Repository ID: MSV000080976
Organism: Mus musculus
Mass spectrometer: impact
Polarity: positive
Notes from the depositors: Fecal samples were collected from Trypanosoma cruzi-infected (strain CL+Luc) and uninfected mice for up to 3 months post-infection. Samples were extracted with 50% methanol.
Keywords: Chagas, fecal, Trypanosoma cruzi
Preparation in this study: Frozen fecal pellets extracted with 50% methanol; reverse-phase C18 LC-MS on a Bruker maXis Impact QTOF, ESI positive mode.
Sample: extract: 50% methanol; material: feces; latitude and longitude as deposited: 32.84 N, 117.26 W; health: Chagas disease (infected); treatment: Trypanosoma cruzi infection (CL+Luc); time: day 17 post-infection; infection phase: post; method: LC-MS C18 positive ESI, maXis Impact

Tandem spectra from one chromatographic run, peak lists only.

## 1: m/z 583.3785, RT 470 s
87.053 1
117.098 4
131.078 2
157.127 2
175.138 3
313.198 2
331.173 2
371.249 1
389.216 2
389.257 1
447.257 2
505.312 2
528.015 2
554.370 5
554.873 3
555.381 2
563.337 2
583.379 100

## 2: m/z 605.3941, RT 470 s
165.097 5
175.137 3
186.132 2
389.247 2
433.244 2
547.364 2
576.398 2
602.379 3
603.410 4
605.391 100

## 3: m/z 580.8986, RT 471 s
117.059 53
117.096 42
157.129 39
175.141 50
233.181 76
313.201 44
331.178 57
389.217 61
545.362 36
547.363 37
554.378 100
554.874 97
555.378 39
563.343 54
577.390 50
577.883 44
579.346 39

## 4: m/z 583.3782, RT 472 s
117.063 2
117.098 3
175.138 4
331.174 2
389.217 2
447.258 2
505.299 3
528.344 2
554.379 6
554.878 2
583.378 100

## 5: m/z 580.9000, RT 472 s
117.062 67
117.096 100
186.131 43
255.163 44
331.177 88
389.220 92
505.303 58
554.369 60
554.881 78
555.371 44
563.331 54
577.404 49
577.898 44
579.346 52

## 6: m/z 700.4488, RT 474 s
81.038 2
87.050 2
99.089 2
108.092 2
117.098 7
157.127 3
175.139 5
186.131 2
233.177 4
255.157 2
333.159 2
389.251 3
447.294 2
623.374 2
664.450 2
671.443 3
671.941 1
700.451 100

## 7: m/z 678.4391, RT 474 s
103.044 2
108.091 1
117.098 5
131.076 3
157.110 2
175.139 4
186.130 1
233.178 1
244.170 1
347.168 1
405.210 2
521.306 2
637.378 3
642.431 1
642.950 1
675.434 1
676.419 2
678.437 100

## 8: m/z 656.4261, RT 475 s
117.097 3
131.078 1
175.141 3
233.180 1
255.158 1
313.197 2
361.184 2
419.236 1
447.303 2
477.272 1
535.310 2
593.349 2
620.417 4
620.923 2
621.402 1
627.425 2
651.405 2
656.424 100

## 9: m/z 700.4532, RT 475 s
103.046 1
117.100 6
157.109 3
175.137 3
184.076 1
233.182 2
313.204 3
329.204 1
333.156 2
389.258 2
391.198 2
449.243 2
545.374 1
623.372 2
671.457 2
671.935 2
681.412 1
700.452 100

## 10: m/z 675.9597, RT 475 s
87.053 27
103.045 37
115.083 26
117.097 83
157.108 22
157.127 26
175.137 39
233.177 24
347.172 29
389.256 35
405.217 30
463.243 30
464.246 21
579.324 31
637.370 23
649.435 35
672.447 100
672.950 44

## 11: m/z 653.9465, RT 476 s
108.092 26
115.084 29
117.098 100
131.075 27
175.137 53
205.109 29
233.180 60
361.194 25
371.245 26
447.293 23
477.270 30
535.314 38
593.356 24
627.921 24
650.423 38
650.935 41
651.416 29
652.394 27

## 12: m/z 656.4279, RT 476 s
103.046 3
117.097 5
157.111 2
157.128 1
175.137 2
233.181 1
313.203 1
361.191 1
389.257 2
419.226 2
477.271 2
593.351 2
594.364 1
627.424 2
627.923 1
651.391 2
652.408 1
656.425 100

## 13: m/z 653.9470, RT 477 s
103.045 26
115.082 23
117.097 100
147.072 28
157.110 24
157.126 26
175.140 79
186.129 32
233.179 28
389.253 35
419.225 33
477.276 37
627.927 47
650.436 63
650.936 29
651.393 44
651.451 29
652.396 27

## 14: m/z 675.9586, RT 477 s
99.087 22
103.046 22
117.097 49
157.111 22
175.139 45
191.095 16
233.183 20
313.199 22
347.173 17
389.255 24
405.211 20
447.299 18
463.256 22
579.341 24
649.437 30
672.455 100
672.955 49
673.454 19

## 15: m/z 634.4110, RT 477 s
99.087 1
103.045 2
117.097 5
157.128 1
175.138 3
233.177 2
313.198 1
375.201 1
389.252 1
433.246 2
447.298 1
549.314 1
605.403 2
605.921 2
606.397 1
607.370 2
631.402 2
634.412 100

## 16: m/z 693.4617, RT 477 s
103.047 2
115.082 4
117.098 9
175.139 4
186.130 3
233.183 4
333.155 2
377.226 2
389.251 3
551.359 3
656.424 4
656.917 2
667.430 3
689.938 5
690.428 6
691.391 2
691.461 14
693.462 100

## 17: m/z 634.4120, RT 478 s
87.050 2
103.045 3
115.082 2
117.097 6
161.085 2
175.139 2
313.203 1
317.162 2
375.208 1
389.255 1
433.238 1
447.294 2
491.285 2
549.329 2
598.401 2
605.409 3
607.365 2
634.411 100

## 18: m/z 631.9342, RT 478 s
117.096 71
133.093 32
157.129 46
175.139 100
186.132 31
371.245 31
375.200 60
433.243 59
447.298 40
491.284 64
549.326 32
605.416 74
605.909 51
607.356 44
628.424 93
628.921 32
629.420 34
630.385 43

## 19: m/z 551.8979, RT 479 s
117.096 76
175.142 29
184.081 100
313.204 28
371.240 31
389.250 34
447.294 50

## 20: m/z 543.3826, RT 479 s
89.067 79
133.095 62
177.118 54
327.207 97
331.214 36
389.256 100
447.301 62
505.341 59

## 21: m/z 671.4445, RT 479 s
87.051 3
103.046 7
117.098 5
131.076 6
175.140 5
233.180 3
371.235 3
391.227 3
623.418 3
624.401 3
634.410 9
634.919 5
667.914 8
668.424 4
668.929 3
669.420 3
669.923 3
671.449 100

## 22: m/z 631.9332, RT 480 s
87.052 34
103.046 100
117.098 85
175.140 72
233.181 58
317.164 43
375.203 66
433.247 52
447.280 28
491.280 34
549.323 43
605.416 42
605.910 67
607.367 52
628.420 92
628.933 57
629.433 41
630.393 31

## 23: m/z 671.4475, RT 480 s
87.053 5
117.098 7
131.075 11
157.125 4
175.137 7
233.178 4
580.346 3
634.408 14
634.914 8
635.414 3
667.914 6
668.421 6
669.407 3
671.444 100

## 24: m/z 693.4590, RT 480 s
115.079 4
117.095 10
131.074 7
175.141 6
177.120 5
233.179 4
313.200 5
447.287 4
656.422 13
689.938 4
690.431 15
691.456 36
693.461 100

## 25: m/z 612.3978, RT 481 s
117.097 5
175.137 3
233.178 3
552.029 2
583.398 5
583.900 2
612.396 100

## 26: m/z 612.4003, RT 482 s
115.081 2
117.060 2
117.097 7
175.138 7
186.130 2
233.182 2
389.225 2
447.260 2
505.303 2
583.400 5
583.899 4
612.399 100

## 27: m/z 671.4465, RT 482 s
117.098 11
131.075 9
175.141 6
447.296 6
615.739 5
634.411 22
634.909 6
671.443 100

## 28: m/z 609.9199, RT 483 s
99.089 33
117.062 29
117.098 62
131.078 30
157.107 30
175.138 65
313.204 44
331.175 52
331.212 37
389.220 46
505.306 53
563.346 42
583.393 100
583.906 68
606.411 47
606.907 42
607.064 37
607.415 67

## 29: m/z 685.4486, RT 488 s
99.087 2
103.045 2
117.097 4
157.109 2
157.125 2
175.138 2
186.129 2
215.149 1
233.180 2
255.162 1
331.208 2
361.184 2
419.230 2
447.296 2
477.267 2
593.357 2
651.393 2
685.446 100

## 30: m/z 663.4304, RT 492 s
103.046 2
117.097 5
157.111 1
157.129 2
175.139 5
186.131 1
233.176 2
313.200 2
331.214 1
389.255 2
433.242 2
447.292 3
491.289 2
549.329 2
634.431 3
634.943 2
661.469 2
663.432 100

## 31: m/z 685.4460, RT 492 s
103.046 3
117.098 6
131.080 3
137.115 2
157.107 3
175.138 7
186.130 5
331.211 2
389.254 2
419.220 2
447.294 3
477.259 2
505.335 3
535.316 2
593.360 2
651.392 3
656.442 2
685.446 100

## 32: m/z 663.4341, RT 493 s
103.045 2
117.097 4
157.128 2
175.136 3
233.174 2
313.200 2
331.213 2
375.202 3
389.254 2
433.253 3
491.283 4
505.334 2
549.331 2
607.372 2
634.430 4
634.934 2
661.474 2
663.433 100

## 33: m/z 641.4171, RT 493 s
108.093 2
117.062 2
117.097 7
157.129 2
175.139 3
255.162 2
389.213 2
389.249 3
447.260 4
447.301 3
505.311 2
563.341 2
581.381 3
581.715 3
612.415 2
613.417 2
621.375 2
641.419 100

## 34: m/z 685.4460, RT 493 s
99.088 3
115.081 4
117.097 6
131.076 3
175.140 6
186.130 4
215.148 2
233.177 2
374.112 2
389.255 4
419.225 3
447.303 3
477.276 4
649.941 2
651.404 3
685.445 100

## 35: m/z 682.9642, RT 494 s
87.050 11
103.045 13
115.082 15
117.096 16
175.137 17
233.180 12
389.250 10
477.267 11
505.333 9
593.358 8
651.392 8
656.445 15
678.953 9
679.460 100
679.962 40
680.466 14
681.410 9

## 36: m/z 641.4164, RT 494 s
99.087 3
117.060 2
117.098 6
157.107 2
175.137 3
233.179 2
331.219 2
389.218 3
389.253 3
447.259 3
447.294 3
505.302 3
563.347 2
581.384 2
612.419 4
612.921 5
621.393 2
641.418 100

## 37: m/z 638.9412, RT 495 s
99.086 27
117.098 98
175.136 60
313.200 35
331.213 37
389.215 55
447.265 36
505.298 40
553.323 25
563.350 36
612.417 100
612.923 90
613.426 32
621.387 38
635.427 62
635.741 25
636.077 31
636.397 25

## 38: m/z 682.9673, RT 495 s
99.089 16
117.098 25
157.128 14
175.140 18
389.253 14
477.271 13
678.959 16
679.453 100
679.961 52
680.362 12
680.465 26
681.433 15

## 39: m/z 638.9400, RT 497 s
117.061 41
117.096 60
157.127 29
175.137 35
233.179 26
313.200 26
389.217 32
447.256 29
505.298 36
563.345 26
581.242 70
581.721 25
612.405 37
612.922 68
635.430 100
635.737 25
635.933 53
636.420 32

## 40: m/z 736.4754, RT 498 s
81.038 2
117.096 9
157.110 4
157.130 2
175.139 6
186.132 2
233.180 2
313.201 3
337.275 2
389.254 3
405.216 2
447.298 4
463.254 3
505.334 2
521.292 3
579.333 2
695.418 2
736.479 100

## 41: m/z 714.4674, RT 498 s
108.092 2
115.084 2
117.097 6
157.112 2
157.127 2
175.138 3
186.127 2
233.180 2
313.203 2
361.184 3
389.249 2
447.292 2
477.268 2
505.332 2
593.354 2
594.360 2
709.438 2
714.467 100

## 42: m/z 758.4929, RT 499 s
87.052 3
115.080 2
117.098 7
157.108 3
157.129 2
175.138 8
186.130 3
187.103 2
233.180 6
389.251 4
447.299 3
449.234 2
505.335 3
507.287 3
565.315 2
679.456 3
681.406 2
758.494 100

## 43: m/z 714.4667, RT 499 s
87.051 2
99.087 2
103.045 3
117.097 5
175.138 4
186.128 2
233.181 2
313.203 3
361.189 2
389.250 3
419.228 2
447.291 2
477.268 1
535.315 2
593.348 1
651.388 1
709.431 3
714.465 100

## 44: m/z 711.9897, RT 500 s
87.050 24
99.087 24
103.046 33
115.081 29
117.096 100
157.127 19
175.136 60
233.180 21
361.184 21
389.254 22
419.212 23
447.295 27
477.274 36
593.353 26
651.395 29
708.486 24
709.437 46
710.450 19

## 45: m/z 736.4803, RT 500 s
87.051 4
103.046 2
115.081 2
117.097 10
131.075 2
157.110 4
175.138 8
186.129 2
233.175 3
337.274 2
347.168 3
389.256 5
405.212 4
447.296 4
463.257 2
637.379 2
695.418 2
736.477 100

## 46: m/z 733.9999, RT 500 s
99.088 32
103.045 48
108.093 26
115.082 38
117.096 100
157.130 29
175.138 47
233.179 38
313.200 25
337.278 25
389.255 33
447.299 29
505.327 23
637.382 33
695.420 24
729.991 24
730.491 96
730.986 37

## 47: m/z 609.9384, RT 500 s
87.053 22
115.082 32
117.097 100
157.132 34
175.139 56
186.129 40
233.178 19
313.202 16
331.213 22
389.256 61
390.256 26
447.301 54
503.315 15
505.332 53
563.375 40
606.382 22
606.716 54
607.056 23

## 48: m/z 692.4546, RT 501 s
103.046 2
115.083 1
117.097 7
157.111 3
161.085 1
175.137 4
186.126 2
233.177 2
313.200 2
375.201 2
389.259 1
433.244 3
447.297 3
491.286 3
549.326 2
607.372 3
663.453 2
692.453 100

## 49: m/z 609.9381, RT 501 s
115.081 25
117.098 100
133.090 18
157.129 19
175.138 46
313.199 39
331.216 33
372.239 16
389.254 88
429.279 22
447.299 36
503.319 16
505.340 74
506.328 16
563.367 42
606.383 39
606.724 42
607.406 19

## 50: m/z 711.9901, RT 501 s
117.097 76
157.110 35
175.136 55
233.180 44
331.215 41
361.183 28
389.255 37
447.287 23
477.263 24
535.311 24
536.320 22
593.353 24
651.391 40
708.477 100
708.786 54
708.978 43
709.125 33
709.460 52

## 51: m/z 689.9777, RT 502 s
115.082 42
117.097 82
157.109 38
157.127 49
175.137 100
375.204 64
389.254 70
433.244 39
447.291 39
491.293 41
505.343 49
549.322 44
630.078 46
630.422 42
663.953 48
665.410 38
686.469 44
688.475 33

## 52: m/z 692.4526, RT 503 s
103.047 3
115.082 2
117.097 8
175.137 4
233.183 2
331.214 2
375.201 3
389.252 4
433.241 2
447.296 3
491.283 3
505.335 2
549.322 3
607.367 3
663.448 2
665.416 2
690.439 2
692.454 100

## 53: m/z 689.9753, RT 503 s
108.092 33
117.097 100
133.091 40
175.139 72
186.128 34
331.209 31
389.256 60
433.244 53
447.294 36
491.285 61
549.344 42
607.365 52
630.078 30
663.448 41
663.956 34
665.402 69
686.459 77
686.967 38

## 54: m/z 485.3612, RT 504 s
483.383 22
485.363 100

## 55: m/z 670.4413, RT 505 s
117.062 5
117.097 6
175.136 6
233.177 3
313.197 2
331.215 3
371.247 2
389.213 3
389.257 2
447.252 3
447.290 3
505.297 4
563.346 2
615.403 3
621.383 4
641.438 2
641.936 4
670.438 100

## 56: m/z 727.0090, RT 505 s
99.085 26
115.081 32
117.096 100
133.092 31
157.125 25
175.140 47
177.118 24
186.131 35
233.179 34
306.286 28
389.256 28
447.297 27
563.376 25
681.458 28
723.467 50
723.801 59
724.461 22
725.472 57

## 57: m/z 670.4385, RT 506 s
87.050 2
99.087 2
117.096 6
157.128 2
175.138 7
313.201 2
389.220 2
389.254 2
447.258 3
447.292 2
448.261 2
505.299 3
563.351 2
610.069 2
621.402 2
641.437 5
641.940 2
670.438 100

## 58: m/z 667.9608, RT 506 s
117.096 46
175.137 40
233.175 22
389.255 25
447.262 29
505.311 20
563.337 38
564.340 17
621.380 18
641.440 37
641.943 33
642.433 20
664.451 39
664.761 99
664.951 17
665.094 100
665.437 57
665.767 42

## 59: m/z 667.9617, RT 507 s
99.088 23
115.081 20
117.097 55
175.140 25
331.214 36
389.220 22
447.258 22
505.293 30
563.343 27
641.434 21
641.938 21
642.442 19
664.446 39
664.768 56
664.956 19
665.102 100
665.435 98
665.763 34

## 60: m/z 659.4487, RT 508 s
87.052 46
99.087 37
117.060 40
117.096 99
157.129 39
175.137 79
188.107 36
233.179 48
255.161 36
389.218 65
389.245 54
447.258 100
491.317 39
505.301 35
601.408 36
621.387 63
656.942 41
659.450 40

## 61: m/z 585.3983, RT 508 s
99.089 64
117.097 55
157.108 71
175.135 52
299.146 55
313.200 51
371.247 43
389.254 98
390.254 46
447.295 58
462.789 74
491.310 57
505.345 100
553.326 74
582.393 87
583.389 49
585.395 96

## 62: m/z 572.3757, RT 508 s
89.067 7
117.098 15
175.139 9
313.203 9
331.211 9
371.243 8
389.253 9
390.253 5
393.211 12
411.248 8
447.308 10
460.813 7
469.293 7
498.311 6
505.335 6
567.339 10
569.536 6
572.377 100

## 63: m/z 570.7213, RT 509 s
99.087 49
117.095 39
313.210 74
353.706 43
389.257 98
393.211 100
447.297 67
498.325 46
506.334 48
567.347 41
568.878 37

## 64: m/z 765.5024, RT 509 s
87.051 3
103.046 2
117.097 6
157.108 4
175.137 4
186.128 4
233.183 4
389.252 2
405.216 3
447.294 4
463.250 2
505.334 2
521.297 2
579.330 3
695.419 4
736.508 2
753.458 3
765.501 100

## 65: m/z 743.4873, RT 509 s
99.087 2
117.096 10
157.108 3
157.129 2
175.138 8
186.127 3
233.180 3
313.205 3
389.251 3
447.293 3
477.269 3
505.335 5
535.313 3
593.352 3
621.416 2
651.392 2
709.440 2
743.487 100

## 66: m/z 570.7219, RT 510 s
115.082 70
117.098 100
133.095 68
157.122 52
175.139 75
313.202 56
389.253 67
393.212 60
440.273 48
447.262 52
447.289 67
505.340 57
564.386 67
567.349 96
568.364 84

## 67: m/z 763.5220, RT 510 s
103.044 40
108.092 29
115.079 27
117.097 86
157.108 39
157.128 45
175.139 100
186.128 44
233.180 57
389.257 36
405.222 23
447.292 39
463.260 24
505.338 29
521.294 24
579.337 29
695.426 43
753.456 28

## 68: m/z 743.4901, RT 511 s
99.087 3
103.046 3
117.097 7
157.113 2
157.126 3
175.138 6
186.129 3
233.180 2
389.254 3
419.228 4
447.295 4
505.337 3
535.307 2
563.380 2
593.355 2
651.392 4
709.434 3
743.487 100

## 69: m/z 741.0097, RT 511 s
99.088 34
103.044 37
117.097 100
157.109 34
157.127 43
175.139 87
186.132 42
233.180 61
361.187 33
371.243 26
389.254 33
419.227 26
447.295 47
477.273 28
505.334 27
651.391 29
709.433 31
737.500 49

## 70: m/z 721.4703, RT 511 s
87.051 2
99.088 2
103.045 2
108.092 2
117.097 9
157.108 2
157.131 2
175.137 6
186.130 3
233.179 3
389.258 3
447.297 2
491.290 3
505.337 2
549.324 3
607.369 2
718.462 3
721.474 100

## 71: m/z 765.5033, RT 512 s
99.089 4
117.097 8
157.110 4
175.138 7
233.179 4
313.201 4
331.215 3
389.253 5
447.297 3
463.257 4
505.337 2
521.293 3
579.343 4
637.381 3
695.424 3
753.458 3
754.462 3
765.501 100

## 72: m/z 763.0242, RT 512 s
99.086 22
115.079 17
117.098 49
157.129 27
175.138 55
233.181 19
313.199 17
331.215 16
389.253 23
405.215 15
447.297 21
521.291 16
695.432 18
753.468 20
759.008 45
759.517 100
760.016 46
760.508 18

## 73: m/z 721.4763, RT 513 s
99.087 2
103.047 2
115.080 2
117.097 7
157.107 2
157.129 3
161.086 2
175.138 4
186.129 2
233.179 2
389.255 4
433.238 4
447.297 2
491.284 2
505.330 3
549.325 3
665.406 3
721.474 100

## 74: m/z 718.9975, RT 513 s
99.087 28
103.046 41
117.098 100
157.128 39
175.138 87
186.126 34
233.178 67
331.214 29
371.248 25
375.203 40
389.251 42
433.241 47
447.297 41
505.339 32
549.329 25
607.360 35
665.398 27
715.474 25
